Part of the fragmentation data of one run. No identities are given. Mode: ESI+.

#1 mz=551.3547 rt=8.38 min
<pre>
465.242	40
551.355	999
</pre>

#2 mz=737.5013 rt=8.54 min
<pre>
736.328	27
737.501	999
</pre>

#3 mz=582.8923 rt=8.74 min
<pre>
133.086	898
144.077	851
166.089	999
177.112	931
333.183	613
377.210	462
</pre>

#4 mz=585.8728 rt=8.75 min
<pre>
133.086	181
144.076	108
155.099	109
177.110	96
585.871	999
</pre>

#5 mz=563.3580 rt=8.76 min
<pre>
133.086	78
144.077	57
166.087	47
175.095	24
177.111	53
199.098	26
289.158	49
333.187	26
560.350	35
560.853	28
561.396	202
563.359	999
</pre>

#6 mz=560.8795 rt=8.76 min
<pre>
133.086	999
144.076	392
166.087	390
177.110	381
188.102	349
221.136	240
289.160	509
333.188	357
377.209	239
419.235	291
</pre>

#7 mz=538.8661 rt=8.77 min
<pre>
102.066	319
124.080	410
133.087	979
144.076	788
166.088	669
177.111	999
188.102	322
283.265	492
289.161	505
333.186	870
334.195	384
375.195	281
377.215	649
399.273	283
421.239	304
463.264	273
507.280	278
</pre>

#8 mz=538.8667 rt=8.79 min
<pre>
133.086	999
144.077	791
166.089	613
177.112	626
221.137	279
289.165	342
331.175	337
333.196	812
377.214	452
463.248	331
</pre>

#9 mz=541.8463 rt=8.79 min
<pre>
133.087	193
166.087	128
177.109	83
188.102	98
215.129	87
289.164	89
333.183	99
541.846	999
</pre>

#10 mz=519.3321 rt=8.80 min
<pre>
133.086	66
144.077	86
160.974	34
166.089	31
177.110	59
181.004	32
333.189	49
357.212	26
359.207	30
377.213	58
378.219	45
421.238	28
516.314	37
517.367	148
519.332	999
</pre>

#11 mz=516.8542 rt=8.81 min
<pre>
133.085	873
144.076	480
166.090	294
177.114	999
178.122	241
188.105	253
221.138	393
289.164	249
333.188	288
375.204	270
377.217	257
378.218	332
419.226	334
</pre>

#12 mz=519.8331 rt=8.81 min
<pre>
133.087	119
144.077	71
162.989	124
177.113	105
375.205	71
377.203	90
517.365	249
519.835	999
</pre>

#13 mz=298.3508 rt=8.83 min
<pre>
298.350	999
298.669	10
298.771	6
</pre>

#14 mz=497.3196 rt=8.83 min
<pre>
133.088	55
144.077	50
166.087	91
177.112	76
289.160	37
333.187	91
334.188	43
377.215	32
427.218	81
494.814	54
497.319	999
</pre>

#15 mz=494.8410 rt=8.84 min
<pre>
133.086	999
144.076	585
177.112	657
221.137	298
289.159	521
333.190	444
377.220	511
419.225	389
427.211	469
428.205	306
481.263	406
</pre>

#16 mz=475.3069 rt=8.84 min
<pre>
133.087	63
144.076	58
177.111	38
188.102	39
289.160	42
333.187	41
472.302	39
473.348	175
475.306	999
</pre>

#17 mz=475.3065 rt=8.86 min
<pre>
133.086	84
144.077	61
177.113	39
289.161	57
333.193	104
377.220	47
421.233	60
472.295	37
473.343	74
475.306	999
</pre>

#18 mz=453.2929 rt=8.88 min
<pre>
133.085	156
144.075	149
177.115	84
333.186	113
377.213	88
453.292	999
</pre>

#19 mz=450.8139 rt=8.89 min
<pre>
133.088	573
144.077	820
177.114	999
207.058	502
289.167	686
333.190	664
377.208	456
</pre>

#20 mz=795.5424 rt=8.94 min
<pre>
795.543	999
</pre>

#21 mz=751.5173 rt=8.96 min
<pre>
183.212	6
749.475	7
751.516	999
</pre>

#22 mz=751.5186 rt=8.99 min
<pre>
751.519	999
</pre>

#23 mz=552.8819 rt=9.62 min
<pre>
133.086	999
144.077	287
177.111	640
188.102	267
221.134	247
377.210	251
421.233	274
</pre>

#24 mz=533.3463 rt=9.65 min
<pre>
133.083	58
144.076	58
166.089	64
177.111	82
188.102	55
221.136	31
333.190	54
377.216	54
421.245	40
533.347	999
</pre>

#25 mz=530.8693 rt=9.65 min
<pre>
133.087	703
144.077	999
166.088	560
177.111	903
188.098	480
265.166	350
333.188	347
375.201	474
377.221	535
525.284	410
</pre>

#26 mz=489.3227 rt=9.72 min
<pre>
133.087	37
177.111	70
377.216	78
482.274	45
485.341	34
487.357	40
487.820	37
489.322	999
</pre>

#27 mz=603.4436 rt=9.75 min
<pre>
603.445	999
</pre>

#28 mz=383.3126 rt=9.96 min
<pre>
95.087	52
324.362	52
338.375	195
350.377	109
368.386	430
383.313	999
</pre>

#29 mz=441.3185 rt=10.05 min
<pre>
188.126	109
206.145	41
441.318	999
</pre>

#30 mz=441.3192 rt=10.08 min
<pre>
170.117	35
188.129	224
206.138	77
441.319	999
</pre>

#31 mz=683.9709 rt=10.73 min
<pre>
133.086	999
144.075	830
166.092	557
177.111	580
178.121	434
221.135	415
333.189	526
375.198	450
377.211	415
501.349	407
</pre>

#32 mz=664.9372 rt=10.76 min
<pre>
133.087	72
144.076	50
166.089	48
177.113	76
333.191	52
421.239	48
664.938	999
</pre>

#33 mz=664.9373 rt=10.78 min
<pre>
133.088	89
144.080	115
177.112	100
221.131	59
377.212	53
664.938	999
</pre>

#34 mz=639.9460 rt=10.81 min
<pre>
124.080	362
133.087	875
144.075	875
166.087	896
177.112	999
377.213	362
421.238	546
613.335	399
</pre>

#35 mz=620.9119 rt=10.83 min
<pre>
133.088	56
166.090	103
177.114	75
188.104	60
221.137	55
333.188	78
334.186	53
613.340	52
617.444	51
620.912	999
</pre>

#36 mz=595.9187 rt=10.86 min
<pre>
133.085	977
144.077	952
166.090	999
177.112	902
188.097	342
210.119	386
221.135	495
377.214	392
513.367	373
569.309	330
</pre>

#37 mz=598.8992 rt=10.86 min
<pre>
133.085	113
144.076	77
188.100	56
221.136	50
232.123	52
375.195	58
377.213	96
598.899	999
</pre>

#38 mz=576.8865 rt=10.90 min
<pre>
133.085	151
144.078	136
166.086	160
576.881	999
</pre>

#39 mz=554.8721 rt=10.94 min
<pre>
133.085	56
181.120	47
554.873	999
</pre>

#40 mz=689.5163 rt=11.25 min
<pre>
687.489	31
689.517	999
</pre>

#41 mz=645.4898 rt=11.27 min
<pre>
645.492	999
</pre>

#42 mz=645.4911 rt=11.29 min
<pre>
643.475	37
645.491	999
</pre>

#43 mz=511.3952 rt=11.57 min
<pre>
511.394	999
</pre>

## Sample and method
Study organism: Homo sapiens
MS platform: maXis
Sample: health: no asthma; material: child mattress dust
Title: Mattress Dust
MassIVE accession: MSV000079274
